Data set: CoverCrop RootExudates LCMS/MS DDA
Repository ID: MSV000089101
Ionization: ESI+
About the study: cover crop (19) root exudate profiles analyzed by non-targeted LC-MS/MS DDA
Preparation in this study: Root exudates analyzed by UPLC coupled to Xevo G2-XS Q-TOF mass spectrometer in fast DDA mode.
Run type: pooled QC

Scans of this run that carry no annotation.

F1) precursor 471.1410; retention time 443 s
mz           Height
=========================
101.0606     3
121.0267     4
131.0562     2
149.0239     81
150.0279     11
171.0460     2
189.0547     83
190.0609     8
207.0642     60
207.0748     29
208.0713     7
222.1174     3
247.0957     26
247.1092     4
265.1008     4
265.1092     4
265.1202     5
281.0487     4
297.0423     100
298.0385     3
298.0541     13
328.1435     3
337.0721     4
339.0920     6
340.0882     6
355.0824     92
355.0979     19
356.0849     11
356.0974     8
395.1103     3
399.8257     4
413.1178     6
428.2509     2
431.2026     4
436.2966     2
443.2890     2

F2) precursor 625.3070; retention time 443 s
mz           Height
=========================
118.0669     3
146.0605     57
147.0612     3
170.1520     4
198.1439     3
198.1603     7
217.1014     7
219.1145     14
219.1326     3
229.1021     3
236.1094     2
247.1090     100
247.1214     18
248.1119     12
263.1134     6
265.0883     4
265.1205     3
266.1331     3
282.1138     13
283.1248     13
283.1430     3
299.1519     4
309.1076     5
343.1955     3
344.2039     4
365.1487     6
371.1550     2
383.1643     7
400.1846     4
410.1795     5
411.1584     4
428.1835     19
429.1901     5
552.7509     2
607.3118     2
625.3152     19

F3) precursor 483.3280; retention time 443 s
mz           Height
=========================
59.0505      51
113.0519     11
117.0898     100
117.0971     55
121.1023     34
130.0569     14
141.0834     12
157.1263     12
172.0549     17
175.1308     20
181.0550     11
210.0817     17
211.1581     15
217.1063     19
221.0482     14
228.1895     23
237.2120     15
249.1281     21
254.1546     11
287.1692     15
296.1083     12
302.2046     13
313.2062     17
317.1330     12
318.2266     24
336.7308     18
337.0674     25
354.2551     13
359.2013     25
360.1651     29
382.2669     16
413.1938     15
438.2205     15
465.9300     12
466.2355     13
483.3285     14

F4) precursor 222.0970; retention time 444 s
mz           Height
=========================
116.0582     4
119.0859     5
165.0685     4
166.0746     4
166.0914     4
179.0878     4
180.0963     5
191.0787     4
192.0953     8
206.0965     23
206.1057     6
207.1029     100
208.1095     7

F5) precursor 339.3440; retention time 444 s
mz           Height
=========================
72.0821      13
322.3472     100
323.3523     23

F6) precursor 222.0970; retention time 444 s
mz           Height
=========================
165.0698     8
166.0749     4
167.0857     3
179.0860     3
190.0753     4
191.0730     9
191.0853     5
192.0809     4
206.0881     9
206.1003     13
206.1094     8
207.1049     100
207.1167     24
208.1052     12
208.1200     10
220.1063     5
220.1155     3

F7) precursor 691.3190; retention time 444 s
mz           Height
=========================
201.1718     45
215.1309     36
217.1629     36
229.0499     38
229.1391     45
239.1800     36
241.1553     35
299.1790     67
355.2138     82
359.6709     55
403.1576     55
424.1113     50
433.1646     62
452.6834     54
453.1930     42
461.1323     100
508.2842     67
544.3175     49
572.9368     41
593.3697     42
593.7537     45
599.3012     36
602.3200     41
622.8731     74
631.2810     77
631.3786     49
632.2485     64
655.3820     51
673.2479     53
673.3630     36

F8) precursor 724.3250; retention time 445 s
mz           Height
=========================
105.0341     7
116.0750     12
146.0574     9
176.1114     6
215.1225     6
233.1303     29
243.1095     18
243.1236     11
259.1031     9
261.1247     100
262.1241     8
279.1369     14
333.1634     5
349.1535     30
349.1660     11
361.1570     6
376.1771     18
376.1901     43
377.1879     8
378.1775     6
378.1992     10
402.1726     6
406.1742     13
446.2073     17
447.2177     6
464.2366     5
493.2474     6
494.2560     7
521.2382     25
521.2620     9
522.2451     7
581.2737     11
609.2719     22
610.2805     10
696.3535     6
724.3352     75

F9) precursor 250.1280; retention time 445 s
mz           Height
=========================
81.0686      3
105.0703     4
117.0581     3
117.0658     3
119.0798     2
121.1025     3
122.0680     2
123.0914     3
130.0727     2
131.0883     13
133.0999     4
144.0667     2
144.0894     3
145.0980     3
148.0236     4
157.0981     4
159.1209     15
161.0944     3
166.1424     3
168.1182     2
173.1298     4
185.1369     2
186.1465     4
191.1125     4
201.1642     9
208.1097     5
220.1125     6
221.1158     7
221.1267     5
221.1334     2
222.1195     7
233.1302     4
234.1226     4
235.1356     100
236.1359     11
236.1525     2

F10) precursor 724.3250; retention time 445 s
mz           Height
=========================
116.0691     9
146.0596     12
146.0688     9
176.1072     10
207.0372     7
233.1281     26
234.1328     9
243.1146     40
259.1189     19
261.1250     100
279.1403     13
349.1499     25
349.1599     46
350.1708     12
350.1893     18
376.1888     97
377.1894     23
378.1797     8
378.1997     8
402.1689     14
406.1755     17
407.1729     11
407.2000     10
446.2137     31
464.2173     9
493.2483     12
494.2462     7
521.2271     11
521.2460     13
522.2408     12
553.2809     8
581.2658     10
609.2779     23
610.2757     17
680.3337     8
697.3450     7

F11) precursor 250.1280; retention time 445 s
mz           Height
=========================
76.9965      4
79.0618      4
83.0480      5
95.0871      5
101.0298     3
105.0663     7
115.0488     3
122.9508     3
129.0678     5
131.0832     14
131.0913     10
135.1190     3
143.0857     5
150.9128     6
151.0035     4
159.0813     3
159.1167     35
162.0383     7
163.9739     5
164.0725     4
169.0150     4
171.0068     4
173.1492     4
193.0997     5
201.1588     7
201.1685     4
208.1121     6
218.1014     4
220.1071     11
221.1159     4
221.1258     5
222.1310     19
234.1236     10
235.1379     100
235.1532     21
248.1463     3

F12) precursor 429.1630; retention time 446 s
mz           Height
=========================
97.0570      7
99.0552      9
110.0316     8
120.0849     15
123.0871     6
138.0538     100
138.0623     26
144.0665     12
147.1197     9
164.1125     6
168.0620     7
186.0810     7
189.0766     6
194.1335     7
205.1299     8
210.0858     9
214.1432     6
215.1476     8
223.1283     10
238.1497     7
249.1552     9
292.1321     8
298.2646     7
300.0916     7
342.2508     6
343.2067     6
348.1922     6
367.1873     7
383.2708     11
388.3121     8
389.1532     10
389.1855     11
393.2680     6
397.1641     7
411.2522     8
412.2220     6

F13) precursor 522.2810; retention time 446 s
mz           Height
=========================
97.0706      43
100.0826     91
128.0722     48
185.0930     52
195.1848     43
197.0829     48
205.0662     55
222.1200     51
223.1453     61
260.1345     43
265.0907     49
269.0921     55
270.1688     58
278.1674     62
283.1248     57
294.1988     51
302.1975     55
311.1220     62
338.1379     70
360.1986     45
361.6623     59
370.7296     62
375.1754     54
379.1847     46
390.2273     71
396.1960     71
409.3016     88
450.2694     70
459.3828     100
463.2584     51
490.5894     55
493.2643     52
505.3149     68
513.2698     43
517.3831     72

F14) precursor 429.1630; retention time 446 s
mz           Height
=========================
96.0452      11
120.0821     11
121.0988     4
123.0912     5
126.0584     6
127.0425     4
138.0554     100
144.0581     9
144.0664     15
144.0744     17
151.0667     4
168.0696     5
182.1533     5
186.0835     4
191.1772     4
204.0871     8
220.1443     6
239.1853     5
309.1434     5
353.1765     7
367.1677     4
367.1996     7
386.2708     9
389.1962     6
397.1873     6
403.2329     5
412.2813     10

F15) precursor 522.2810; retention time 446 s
mz           Height
=========================
114.0924     46
142.1209     42
179.1154     51
183.0679     41
187.1555     61
194.0849     45
195.1406     56
199.1177     42
207.0732     45
236.1366     70
249.0910     52
250.1885     51
258.0649     41
266.2156     75
266.2424     66
284.2101     41
307.2351     41
309.0677     61
317.2072     56
321.1614     41
347.1848     45
355.2619     52
380.0739     44
405.1524     49
406.2282     77
422.8040     87
445.7295     46
449.2572     45
461.1480     44
465.2292     61
470.2153     42
481.2361     70
482.2845     56
486.1999     44
500.3404     46
513.3380     100

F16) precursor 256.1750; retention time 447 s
mz           Height
=========================
91.0576      6
103.0111     4
109.1064     3
111.0616     6
115.0560     4
119.0906     8
129.0774     3
141.0775     3
153.0794     5
157.1040     3
171.1023     8
172.1213     6
174.0494     6
181.0966     8
182.1051     4
184.1127     30
185.1209     100
186.1253     15
193.1132     6
198.1269     11
199.0947     5
199.1299     18
199.1377     55
200.1492     8
212.1428     7
213.1502     48
213.1643     9
214.1537     16
226.1564     4
227.1490     7
227.1665     16
227.1798     11
228.1691     8
228.1840     7
240.1842     16
241.1834     4

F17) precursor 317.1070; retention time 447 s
mz           Height
=========================
95.0962      11
99.0446      6
107.0856     6
122.0896     7
122.1039     6
134.0683     8
137.0995     8
147.0466     6
147.0664     17
148.1132     6
157.0728     15
159.1206     6
163.1065     7
170.0967     7
170.1087     10
173.0149     10
173.1297     11
175.0352     8
178.1182     6
183.0873     10
185.1357     8
188.0832     16
196.1191     8
197.0968     8
205.0656     7
217.1702     10
219.1922     14
228.0889     7
239.1952     6
240.1946     8
242.0972     7
257.2229     7
259.1119     13
271.2083     19
276.1705     6
277.1778     100

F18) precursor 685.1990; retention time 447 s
mz           Height
=========================
146.0613     12
154.1227     11
186.1399     10
187.1423     12
207.0617     11
208.0739     15
215.1220     21
234.1871     12
243.1164     36
259.1097     22
259.1194     24
259.1527     14
279.1343     100
304.1573     10
367.1602     24
377.1862     9
380.1804     11
395.2157     12
396.1907     15
397.2066     10
407.2191     11
407.2428     12
408.2394     12
413.1199     18
424.1786     11
451.3066     14
471.1665     33
477.7048     13
478.1881     13
486.8055     9
579.2765     12
582.0764     16
628.1423     10
657.3024     13
667.3408     11
668.4520     16

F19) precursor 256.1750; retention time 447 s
mz           Height
=========================
95.0848      10
97.0669      9
100.1120     7
129.0723     14
141.0760     8
142.0734     7
146.0998     15
148.1126     7
156.0849     6
158.0993     10
162.0947     16
162.1292     9
170.0941     9
170.1060     9
171.1108     6
172.1103     16
184.1134     31
185.1197     100
185.1325     23
186.1252     34
189.0663     8
198.1265     42
199.1361     77
200.1436     17
205.1084     8
211.1379     15
213.0804     16
213.1501     88
214.1613     21
223.1456     7
227.1668     32
238.1624     6
239.1605     9
241.0819     10
241.1876     20
251.1698     8

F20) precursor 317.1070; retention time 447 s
mz           Height
=========================
83.0838      7
124.1158     9
127.1173     13
131.0550     10
135.0822     13
146.0993     8
147.0764     11
155.0625     8
155.0861     9
158.0604     8
158.1031     6
160.0904     7
161.0962     6
165.1300     9
174.0999     9
179.0705     7
179.0998     6
187.0901     7
188.1167     8
192.1482     9
201.1034     28
203.1065     6
203.1988     6
204.1452     22
206.1635     7
213.1081     10
215.1272     7
219.1948     14
222.1931     10
224.0660     14
238.1197     7
242.1417     6
254.1131     7
260.1739     8
277.1774     100
281.2157     9

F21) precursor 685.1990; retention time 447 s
mz           Height
=========================
144.0849     15
149.0956     17
227.1523     25
234.1850     40
240.1368     13
243.1014     16
243.1109     43
243.1217     17
247.1015     17
259.1062     33
261.1223     20
279.1325     100
279.1536     20
280.1486     21
295.1164     14
304.1225     18
307.1770     24
336.2959     15
371.6544     15
378.2288     13
412.1719     20
421.1115     15
428.1335     14
439.3257     25
442.2484     15
470.3337     15
471.7440     39
514.2684     13
521.2794     24
608.1970     13
638.3506     13
652.8337     15
656.3483     34
657.3687     17
658.3860     14
675.9997     17

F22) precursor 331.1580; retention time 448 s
mz           Height
=========================
105.0721     53
111.0496     21
113.0930     27
123.0820     26
124.0824     22
126.0988     22
129.0705     36
133.1030     44
134.0396     21
139.0079     58
142.0770     29
153.0202     22
171.0861     26
171.1114     22
175.1164     22
177.0571     77
183.1212     22
205.0548     34
205.0836     31
212.1259     22
215.1083     22
215.1374     21
219.1128     35
233.2001     23
241.0466     22
249.1568     24
250.1608     100
257.2073     23
259.1593     26
266.1049     26
273.1552     36
285.0533     51
287.2018     61
288.2070     22
314.2048     34
315.2122     31

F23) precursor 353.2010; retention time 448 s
mz           Height
=========================
68.9858      53
95.0924      47
100.1190     78
107.0826     49
109.0278     30
111.0469     30
113.9653     46
119.0860     48
121.1067     29
123.0888     49
135.0390     29
148.1204     44
149.1281     35
163.0921     39
175.0510     36
175.0758     44
177.0971     34
179.0723     32
190.1068     52
194.1189     41
201.1626     32
223.1335     66
236.1061     30
240.1154     46
248.1674     36
251.1323     96
277.0985     33
279.1247     33
284.0594     81
293.1747     34
294.0599     33
308.1162     78
308.2092     33
317.2211     35
336.2590     56
353.2056     100

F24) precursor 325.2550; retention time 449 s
mz           Height
=========================
69.0689      2
77.0420      2
81.0693      2
81.0732      3
83.0863      5
93.0617      2
93.0689      3
95.0898      3
97.1056      3
100.1105     11
100.1181     8
107.0831     2
107.0900     5
110.1008     5
114.0961     4
121.1037     4
124.1095     5
124.1172     4
133.0327     2
135.1173     2
138.1235     3
138.1349     2
163.1519     12
173.1363     3
180.1738     100
181.1600     4
181.1815     10
190.1559     3
191.1464     2
198.1802     2
205.1311     3
208.1700     90
209.1818     4
226.1756     3
285.1360     2
308.1745     2

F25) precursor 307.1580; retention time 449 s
mz           Height
=========================
67.0508      35
81.0423      37
95.0557      39
100.1124     49
111.0810     49
117.0710     46
121.0663     65
124.0846     51
126.0264     59
131.0874     82
135.0854     34
135.1032     34
138.0994     52
146.0716     40
149.1199     35
149.1319     52
156.0808     37
159.1211     46
160.0873     37
161.1374     52
163.1532     47
169.1057     41
171.0995     49
175.1168     91
179.0460     41
179.1121     37
180.1781     100
213.1728     59
215.1424     36
225.1637     55
231.1464     68
233.1210     44
238.1678     42
264.1653     55
289.2260     34
290.1986     55

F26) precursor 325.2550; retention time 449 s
mz           Height
=========================
79.0547      3
83.0842      8
83.0891      3
93.0699      9
95.0935      3
96.0874      4
97.0646      3
98.0945      3
99.1027      3
100.1130     25
109.1068     2
121.1005     4
124.1075     4
124.1171     7
131.0875     6
131.0935     4
139.1301     2
139.1558     3
145.1036     3
163.1495     17
164.1505     4
173.1254     3
173.1342     4
180.1750     100
181.1781     11
181.1861     3
186.1000     3
190.1602     3
202.1174     3
208.1700     94
209.1596     6
209.1734     7
209.1843     6
226.1789     8
226.1877     4
271.0445     2

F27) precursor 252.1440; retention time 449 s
mz           Height
=========================
79.0569      9
95.0875      19
100.0791     11
101.0427     10
108.9909     9
111.0885     12
119.0893     14
129.0280     9
133.1107     11
134.0646     11
139.0851     15
144.0884     10
147.0760     9
161.1382     13
163.1482     20
165.1272     9
168.0823     12
168.0978     14
170.1222     12
174.1013     14
174.1369     13
184.1199     10
194.0958     40
195.1129     19
196.0585     100
196.1077     13
203.1827     17
208.1233     29
209.1108     11
211.0397     12
222.1339     22
223.1383     10
235.0790     14
236.1454     13
237.1525     53
250.1750     9

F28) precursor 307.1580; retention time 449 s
mz           Height
=========================
65.0447      24
79.0551      46
84.0953      27
93.0708      46
95.0518      48
95.0873      39
98.0635      24
98.9754      27
110.0987     30
112.0738     33
121.1005     27
123.0515     39
123.0786     25
124.0809     29
133.0973     59
141.0426     32
145.1053     58
149.0335     31
150.1053     36
163.0527     34
173.0970     25
180.1758     100
191.1088     44
202.9001     25
208.1666     70
216.1828     26
219.1296     35
237.1395     32
238.0435     26
243.1344     35
244.1866     26
247.1484     49
249.1568     33
254.1974     57
266.1642     33
292.2109     32

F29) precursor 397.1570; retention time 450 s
mz           Height
=========================
83.0462      3
93.0635      3
100.1150     7
110.0349     100
111.0447     7
114.0877     4
114.0936     6
121.1011     2
123.0430     50
123.0516     10
141.0700     6
169.0894     3
189.0560     5
196.1685     3
209.0747     22
209.0826     7
209.1263     3
210.0882     73
211.0944     34
237.0928     3
245.1484     3
255.1476     3
263.2115     3
269.0688     4
282.1759     3
289.0554     4
326.1403     3
336.1955     5
339.2537     4
348.2452     3
356.1527     4
356.1749     3
357.1775     4
357.1962     9
357.2164     4
397.1551     3

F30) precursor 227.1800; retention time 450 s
mz           Height
=========================
61.0403      82
68.0577      35
83.0864      57
91.0530      17
100.9348     23
100.9578     56
105.0388     28
109.0192     18
117.0776     50
119.0773     20
128.0652     52
141.0650     17
142.0683     20
143.1224     19
144.9187     18
145.1380     28
153.0749     42
154.0224     40
156.1001     18
157.0941     34
157.1015     22
166.0639     24
168.0869     20
169.0446     19
171.1062     37
179.0887     22
182.0962     60
184.0745     18
184.0833     31
187.0990     18
195.1047     27
198.1299     17
212.0644     21
213.0554     46
213.0637     100
222.8084     18

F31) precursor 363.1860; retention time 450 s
mz           Height
=========================
81.0658      20
107.0504     13
122.0766     13
123.1206     24
127.0688     13
163.0718     12
166.1595     12
175.0881     16
190.1401     13
204.1478     18
205.1279     12
219.1451     11
223.1272     11
224.1026     23
229.2039     13
241.2078     31
244.1708     13
257.1592     19
263.0919     13
275.1292     15
275.1943     55
275.2095     85
276.2072     44
282.1373     13
282.1635     18
285.1877     26
301.2090     19
301.2222     48
317.1901     13
317.2172     100
318.2135     27
323.1318     17
345.2043     60
346.2018     14
346.2125     38
346.2797     20

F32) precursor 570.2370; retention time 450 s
mz           Height
=========================
120.0780     7
129.1009     34
129.1115     7
146.0600     100
155.0790     19
196.1108     8
253.1452     7
257.1288     10
274.1461     15
274.1655     8
275.1577     9
278.1580     8
289.1197     8
292.1684     9
293.2038     11
295.1257     7
311.1718     14
315.9149     10
319.1498     9
345.1787     8
346.1471     8
355.0853     7
408.1940     6
409.1864     6
414.3388     10
425.2021     24
426.2013     14
433.1942     12
437.2307     17
451.1944     19
465.1803     7
469.2190     10
483.7901     8
491.3336     7
545.3817     9
570.2432     45

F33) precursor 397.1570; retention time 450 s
mz           Height
=========================
81.0766      7
109.0678     4
110.0351     100
111.0351     3
114.0879     4
123.0417     38
123.0484     20
124.0452     4
129.1173     3
136.0776     3
149.1334     5
158.0522     4
165.0844     4
175.1166     3
177.0901     3
185.1068     3
204.1188     3
209.0841     20
210.0799     19
210.0935     11
211.0921     5
211.1034     6
213.1967     6
227.0467     2
233.0274     5
237.1664     3
293.2561     3
298.1390     3
312.1410     3
327.1438     4
343.2445     8
351.2778     5
356.1699     4
356.2018     3
357.2021     8
378.1433     3

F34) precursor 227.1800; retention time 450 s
mz           Height
=========================
61.0409      47
79.0536      23
83.0830      84
85.1021      25
91.0587      34
96.0423      28
96.9650      50
97.0408      33
100.9320     35
100.9576     23
102.1353     28
111.0178     21
119.0874     29
124.0698     22
129.0323     36
141.0800     21
143.1158     51
143.1258     23
155.0945     31
157.0966     22
165.0719     48
170.1087     27
171.0822     30
172.0818     31
172.1117     28
183.1184     100
185.0344     27
186.0872     34
193.0875     21
197.0949     31
210.1285     40
211.1345     61
212.0563     84
212.1078     47
213.0550     28
213.0646     52

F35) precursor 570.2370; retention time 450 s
mz           Height
=========================
100.1151     25
107.0903     18
129.0976     29
146.0495     21
146.0577     93
146.0678     100
147.0629     18
147.0691     33
147.1119     21
149.0277     27
153.1699     20
155.0783     15
244.1418     24
257.1195     16
274.1609     98
275.1675     16
285.1456     15
287.1045     15
290.1506     61
291.1479     19
310.0747     18
321.1370     20
330.2505     16
357.7686     24
391.2107     22
413.3138     17
422.8342     20
425.2001     16
426.2088     25
445.3375     17
488.0454     16
499.2408     19
522.3080     16
525.2331     20
529.3093     21
561.7988     17

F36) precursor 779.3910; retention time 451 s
mz           Height
=========================
120.0705     1
146.0601     4
224.1674     2
246.1227     1
274.1205     23
275.1147     1
275.1263     3
283.1236     1
290.1152     3
369.2227     6
370.2231     1
376.1401     2
376.1649     3
393.1789     5
409.2011     2
411.1844     4
419.1561     4
437.1810     15
438.1920     2
462.3322     1
476.1857     5
497.2792     2
511.2315     2
538.2323     8
539.2043     2
539.2228     4
556.2405     100
557.2311     8
557.2474     16
615.3224     1
660.3292     4
660.3527     1
761.3906     4
762.3571     1
762.3882     3
763.3795     2

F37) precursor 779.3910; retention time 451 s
mz           Height
=========================
120.0681     2
146.0607     4
224.1656     3
274.1176     22
275.1290     2
292.1336     1
369.2163     7
369.2321     2
370.2152     2
375.1376     2
376.1522     3
393.1752     9
394.1680     4
409.1937     1
411.1866     5
419.1613     2
437.1818     20
438.1895     3
438.2034     3
476.1925     2
477.1842     2
497.2742     2
511.2192     3
538.2248     9
538.2407     3
539.2246     2
539.2474     2
556.2404     100
557.2410     20
660.3269     3
660.3577     4
661.3410     2
761.3906     7
762.3896     5
763.3923     3
779.3945     23

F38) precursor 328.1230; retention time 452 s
mz           Height
=========================
72.0852      42
83.0497      22
97.1033      17
98.9880      100
105.0643     17
115.1164     26
119.0904     23
129.0664     15
131.0880     15
135.1287     28
160.0748     22
160.1102     28
171.0941     29
173.0943     15
173.1331     16
175.1002     17
177.1320     25
184.0955     44
203.0594     16
203.9974     17
205.1715     21
212.1220     38
215.1740     23
226.1872     20
227.1289     16
241.1336     25
242.0659     19
243.0515     18
247.1392     17
247.1823     23
269.1560     16
283.1696     30
287.0663     32
310.3455     47
311.3510     16
313.1449     17

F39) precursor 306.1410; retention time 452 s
mz           Height
=========================
87.0445      1
95.0492      3
107.0488     11
108.0542     1
135.0805     100
136.0808     2
136.0876     3

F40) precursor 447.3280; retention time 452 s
mz           Height
=========================
68.0492      11
105.0734     23
114.0916     100
115.0749     10
123.1212     18
164.0628     19
166.1176     21
170.1537     11
182.0927     12
196.1062     26
196.1160     20
197.1768     12
209.1736     22
213.1930     12
231.2331     13
233.7388     10
247.2032     11
253.2276     14
266.1875     16
266.2083     11
267.2186     19
279.1600     11
282.2542     13
290.2438     25
325.0809     21
326.2898     11
359.2724     23
365.1099     13
365.1219     12
397.3044     13
401.1958     19
401.2239     15
412.2215     10
421.2062     11
429.3071     10
430.2836     11
